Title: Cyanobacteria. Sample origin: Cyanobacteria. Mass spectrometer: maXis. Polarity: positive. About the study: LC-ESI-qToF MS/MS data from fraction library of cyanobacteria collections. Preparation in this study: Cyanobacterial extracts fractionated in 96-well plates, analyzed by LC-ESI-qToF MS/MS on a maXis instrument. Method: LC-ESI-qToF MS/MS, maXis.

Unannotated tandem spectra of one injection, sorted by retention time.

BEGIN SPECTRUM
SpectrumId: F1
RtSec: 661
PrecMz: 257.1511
peak_mz|height
255.1269|1000
239.1381|523
215.9161|442
177.1116|512
135.9863|605
END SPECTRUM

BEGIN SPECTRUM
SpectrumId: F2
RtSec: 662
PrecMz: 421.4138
peak_mz|height
419.7555|251
419.3560|313
419.2768|215
419.1917|236
406.4025|193
381.0002|153
375.1968|153
357.1619|145
351.3011|164
293.1317|138
282.9774|171
282.2315|149
281.1726|1000
221.0546|153
216.9206|138
201.1246|164
170.0448|138
149.0231|280
143.0366|189
141.0150|185
127.1462|138
102.0536|145
END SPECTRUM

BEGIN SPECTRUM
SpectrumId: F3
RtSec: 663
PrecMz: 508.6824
peak_mz|height
506.5337|550
505.3777|644
464.4437|469
441.2990|494
359.2934|350
313.3395|312
312.3325|544
306.8941|331
298.1781|331
284.2906|331
281.0060|331
277.2165|325
270.3109|437
258.2803|306
256.2641|1000
245.0992|350
228.2386|325
225.2186|319
194.1929|331
184.8853|406
142.9370|706
111.1169|312
END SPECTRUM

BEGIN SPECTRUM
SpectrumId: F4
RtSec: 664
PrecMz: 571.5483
peak_mz|height
569.4152|356
569.3145|1000
568.4943|146
554.4249|95
497.9604|105
423.2198|111
398.3843|154
332.2307|93
321.2346|128
319.2223|191
315.1951|109
311.2897|117
300.6952|95
299.1239|97
292.9957|105
248.2024|93
219.1772|99
211.2033|177
154.0915|95
153.1346|111
123.0803|103
95.0875|111
END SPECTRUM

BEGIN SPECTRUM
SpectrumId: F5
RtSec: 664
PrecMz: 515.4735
peak_mz|height
513.5328|225
513.3878|146
513.3513|192
513.2980|214
512.5455|166
512.3782|166
485.7986|144
477.3095|189
475.2869|166
474.4594|220
429.3312|332
417.3284|290
416.3246|471
415.3750|262
415.3171|1000
354.3812|158
347.8676|144
312.3204|194
240.0943|146
239.0925|225
233.1285|149
147.0457|141
END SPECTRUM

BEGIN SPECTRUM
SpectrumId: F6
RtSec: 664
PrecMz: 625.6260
peak_mz|height
623.4259|460
623.3787|1000
622.5284|473
622.4155|441
602.3951|322
565.4919|296
545.4177|428
535.3893|296
500.3832|296
486.4040|309
469.3367|302
419.8618|296
352.7985|362
345.3154|296
297.1725|414
284.8148|309
273.1732|401
268.1778|408
219.1183|316
184.8854|296
115.0866|388
109.0606|342
END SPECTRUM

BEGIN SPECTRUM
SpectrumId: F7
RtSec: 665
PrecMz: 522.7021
peak_mz|height
520.5814|1000
520.4693|351
520.3951|396
519.4011|432
504.3182|302
487.7643|239
487.4304|239
483.3789|252
483.2530|239
479.3533|342
456.3247|311
455.3144|887
382.1814|234
350.3427|324
320.8583|360
271.3217|239
270.3145|613
266.1836|261
252.8740|275
229.1230|234
177.1064|239
142.9419|243
END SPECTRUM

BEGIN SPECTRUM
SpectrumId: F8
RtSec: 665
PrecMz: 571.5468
peak_mz|height
569.4125|370
569.3170|1000
569.1943|108
568.3971|104
539.3273|85
530.5332|139
398.4016|134
366.0111|91
320.2235|93
319.2219|138
314.1709|85
313.1812|85
287.1634|93
282.2813|97
263.1667|91
258.1937|85
254.2285|84
226.9596|84
185.1170|89
161.0972|95
90.9810|89
88.0306|100
END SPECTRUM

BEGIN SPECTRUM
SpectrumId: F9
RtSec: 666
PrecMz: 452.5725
peak_mz|height
450.3819|348
450.2042|339
449.2482|356
406.3459|322
393.2176|339
386.9535|322
385.1555|381
385.1083|331
372.1693|381
367.2112|331
357.0035|364
341.3077|339
301.1433|373
289.1016|305
283.1612|475
256.2581|348
241.1803|314
228.2384|1000
181.1221|407
175.1418|381
137.1328|407
99.0785|348
END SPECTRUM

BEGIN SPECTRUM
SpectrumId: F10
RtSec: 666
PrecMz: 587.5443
peak_mz|height
585.4516|926
585.3842|561
585.3266|407
584.4443|1000
584.3835|317
543.3128|259
527.4055|270
517.3881|492
455.3086|492
413.3708|275
404.9190|243
377.3034|275
321.2567|243
311.2292|275
289.1443|291
247.1994|254
223.1328|280
207.0679|349
189.1324|259
173.0834|349
129.1461|254
122.0952|370
END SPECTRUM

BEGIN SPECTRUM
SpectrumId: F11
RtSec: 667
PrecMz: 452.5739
peak_mz|height
450.7632|512
450.2817|550
450.2480|538
435.3886|600
431.2839|475
422.3719|438
413.2859|625
385.2291|438
385.1732|563
383.1971|550
331.1752|512
326.3337|550
315.1569|1000
300.1633|438
256.2626|363
253.2585|538
229.2343|488
228.2371|338
184.8876|475
123.0733|563
98.0690|438
END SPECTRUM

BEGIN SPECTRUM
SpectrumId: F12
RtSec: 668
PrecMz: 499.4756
peak_mz|height
497.3935|155
496.5640|604
496.3098|141
481.4220|166
458.9372|220
457.3135|145
456.3136|333
455.3117|356
452.4827|328
362.9229|393
253.2159|499
235.2035|581
227.9604|267
226.9501|1000
225.2215|171
217.1980|199
215.1025|450
184.8867|171
165.1310|157
158.9613|237
137.1320|192
109.0991|237
END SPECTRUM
